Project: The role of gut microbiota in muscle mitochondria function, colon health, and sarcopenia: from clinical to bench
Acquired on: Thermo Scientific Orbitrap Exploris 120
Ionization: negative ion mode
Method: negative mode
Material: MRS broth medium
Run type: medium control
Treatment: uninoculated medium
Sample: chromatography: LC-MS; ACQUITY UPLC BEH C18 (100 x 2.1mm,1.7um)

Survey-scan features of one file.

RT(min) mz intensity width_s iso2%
2.77 452.2 2.3e5 4 -
2.77 491.3 1.0e5 3 -
2.78 282.1 1.7e6 3 -
2.78 437.2 1.5e6 3 -
2.78 436.2 1.5e6 3 -
2.78 332.2 1.4e6 3 -
2.78 438.2 9.1e5 3 -
2.78 283.2 9.1e5 3 -
2.78 444.2 8.3e5 3 25
2.78 207.1 6.1e5 3 -
2.78 181.1 5.8e5 3 -
2.78 253.1 5.6e5 4 -
2.78 435.2 5.0e5 3 -
2.78 414.2 4.1e5 9 -
2.78 261.1 3.3e5 4 -
2.78 295.1 3.2e5 3 -
2.78 292.1 3.1e5 3 -
2.78 351.2 2.9e5 5 -
2.78 429.2 2.3e5 4 -
2.78 499.3 2.1e5 5 -
2.78 481.2 2.0e5 3 -
2.78 183.1 1.9e5 7 -
2.78 603.3 1.8e5 3 -
2.78 291.1 1.6e5 5 -
2.78 327.2 1.4e5 4 -
2.80 114.0 1.3e6 3 -
2.80 172.1 1.1e6 3 -
2.80 471.2 1.0e6 3 -
2.80 492.3 9.6e5 4 -
2.80 359.2 8.5e5 3 -
2.80 457.2 7.0e5 4 -
2.80 395.2 6.4e5 3 -
2.80 441.1 5.6e5 5 -
2.80 324.1 5.6e5 4 -
2.80 424.2 4.8e5 3 -
2.80 231.1 4.8e5 8 -
2.80 82.0 4.6e5 4 -
2.80 304.0 3.9e5 5 -
2.80 365.1 3.8e5 5 -
2.80 294.1 3.7e5 3 -
2.80 322.1 3.6e5 3 -
2.80 326.1 3.3e5 6 -
2.80 485.3 3.3e5 3 -
2.80 346.2 3.2e5 5 -
2.80 428.2 3.1e5 4 -
2.80 337.2 2.8e5 3 -
2.80 232.1 2.5e5 3 -
2.80 440.2 2.4e5 3 -
2.80 496.3 2.4e5 5 -
2.80 245.1 2.0e5 3 -
2.80 331.1 1.8e5 6 -
2.80 100.0 1.8e5 9 -
2.80 70.0 1.6e5 3 -
2.80 349.2 1.4e5 3 -
2.80 569.3 1.3e5 3 -
2.80 490.3 1.0e5 7 -
2.80 477.3 9.1e4 7 -
2.80 236.1 8.5e4 7 -
2.80 595.3 7.2e4 7 -
2.81 455.2 4.4e5 3 -
2.81 465.2 4.1e5 3 -
2.81 167.1 3.4e5 5 -
2.81 468.2 3.2e5 6 -
2.81 314.2 2.2e5 4 -
2.82 262.1 8.2e5 3 -
2.82 268.2 6.2e5 3 -
2.82 357.2 3.6e5 5 -
2.82 400.1 3.0e5 5 -
2.82 366.2 2.6e5 5 -
2.82 224.1 2.0e5 5 -
2.82 182.0 1.8e5 7 -
2.82 421.1 1.6e5 4 -
2.82 84.0 1.1e5 5 -
2.82 290.1 8.7e4 3 -
2.83 241.1 1.2e6 5 -
2.83 623.3 1.2e6 3 -
2.83 281.1 9.5e5 3 -
2.83 413.2 8.3e5 5 -
2.83 418.1 5.5e5 3 -
2.83 512.3 2.5e5 5 -
2.83 274.1 2.5e5 3 -
2.83 380.1 2.2e5 9 -
2.83 334.1 1.9e5 4 -
2.83 545.3 1.8e5 6 -
2.83 461.2 1.0e5 3 -
2.84 381.1 8.9e5 9 -
2.84 301.1 2.6e5 5 -
2.84 518.3 1.8e5 3 -
2.84 600.3 5.9e4 3 -
2.84 137.0 5.2e4 5 -
2.85 251.1 9.0e5 3 -
2.85 264.1 7.2e5 3 -
2.85 111.0 6.1e5 7 -
2.85 525.3 4.5e5 4 -
2.85 442.2 3.8e5 4 -
2.85 387.2 1.9e5 2 -
2.85 570.2 1.3e5 3 -
2.85 431.2 9.6e4 5 -
2.85 159.0 8.9e4 3 -
2.85 719.4 8.0e4 4 -
2.85 543.3 5.1e4 5 -
2.86 425.2 1.0e6 2 -
2.86 237.1 8.8e5 3 -
2.86 524.3 4.4e5 4 -
2.86 611.0 2.2e5 3 -
2.86 297.2 1.4e5 3 -
2.86 284.3 8.8e4 5 -
2.86 110.0 6.9e4 6 -
2.87 148.0 1.5e6 4 -
2.87 141.0 9.4e5 20 -
2.87 192.1 1.3e5 8 -
2.87 134.0 9.1e4 5 -
2.88 593.2 4.6e5 3 -
2.88 195.1 3.8e5 5 -
2.88 432.2 2.4e5 3 -
2.88 629.1 1.1e5 3 -
2.90 142.1 1.2e6 4 -
2.90 323.1 6.9e5 3 -
2.90 445.2 1.1e5 3 -
2.91 347.1 1.3e6 3 -
2.91 322.1 7.8e5 4 -
2.91 511.2 6.5e5 4 -
2.91 287.1 4.5e5 3 -
2.92 399.2 1.6e6 3 -
2.92 211.1 1.4e6 5 -
2.92 391.1 1.2e6 4 -
2.92 302.1 1.1e6 3 -
2.92 527.2 1.1e6 3 -
2.92 403.2 1.0e6 3 -
2.92 440.2 9.2e5 4 -
2.92 461.2 8.7e5 2 -
2.92 282.1 8.4e5 3 -
2.92 316.1 8.3e5 9 -
2.92 243.1 7.0e5 3 -
2.92 423.2 7.0e5 2 -
2.92 447.2 6.7e5 4 -
2.92 163.1 6.1e5 3 -
2.92 485.3 5.3e5 5 -
2.92 414.2 5.2e5 9 -
2.92 324.1 4.8e5 9 -
2.92 357.2 4.7e5 6 -
2.92 1098.6 4.7e5 3 -
2.92 233.1 3.4e5 9 -
2.92 191.1 3.3e5 5 -
2.92 333.1 2.8e5 3 -
2.92 295.1 2.6e5 2 -
2.92 488.3 2.5e5 3 -
2.92 248.1 2.4e5 3 -
2.92 604.3 1.9e5 2 -
2.92 249.0 1.3e5 15 -
2.93 388.2 1.5e6 2 -
2.93 541.3 1.5e6 5 -
2.93 448.2 1.3e6 3 -
2.93 645.3 1.2e6 3 -
2.93 373.2 1.1e6 7 -
2.93 218.1 8.1e5 10 -
2.93 242.1 7.5e5 7 -
2.93 286.1 7.2e5 10 -
2.93 457.2 7.1e5 7 -
2.93 240.1 6.9e5 15 -
2.93 563.3 6.7e5 4 -
2.93 230.1 6.6e5 7 -
2.93 364.2 6.6e5 4 -
2.93 283.2 4.5e5 15 -
2.93 498.2 3.6e5 5 -
2.93 473.2 3.6e5 9 -
2.93 508.3 3.0e5 3 -
2.93 396.1 2.9e5 3 -
2.93 153.1 2.1e5 5 -
2.93 599.3 2.0e5 3 -
2.93 335.1 2.0e5 3 -
2.93 297.2 1.3e5 4 -
2.94 197.1 4.4e5 2 -
2.95 311.2 3.3e5 5 -
2.96 277.1 1.7e6 3 -
2.96 162.0 1.6e6 10 -
2.96 344.1 1.6e6 4 -
2.96 378.2 1.5e6 2 -
2.96 444.2 1.4e6 3 -
2.96 430.2 1.4e6 4 -
2.96 118.1 1.3e6 3 -
2.96 466.3 1.3e6 3 -
2.96 478.2 1.3e6 7 -
2.96 278.1 1.1e6 4 -
2.96 273.1 9.3e5 3 -
2.96 325.2 7.6e5 6 -
2.96 458.3 6.0e5 7 -
2.96 184.1 5.7e5 6 -
2.96 321.1 5.5e5 4 -
2.96 281.1 5.5e5 6 -
2.96 256.1 3.4e5 6 -
2.96 585.3 3.1e5 5 -
2.96 493.3 3.0e5 7 -
2.97 340.1 1.1e6 3 -
2.97 300.2 8.2e5 7 -
2.97 97.0 7.5e5 11 -
2.97 99.0 5.0e5 6 -
2.97 582.3 3.4e5 7 -
2.98 262.1 1.6e6 3 -
2.98 415.2 8.5e5 6 -
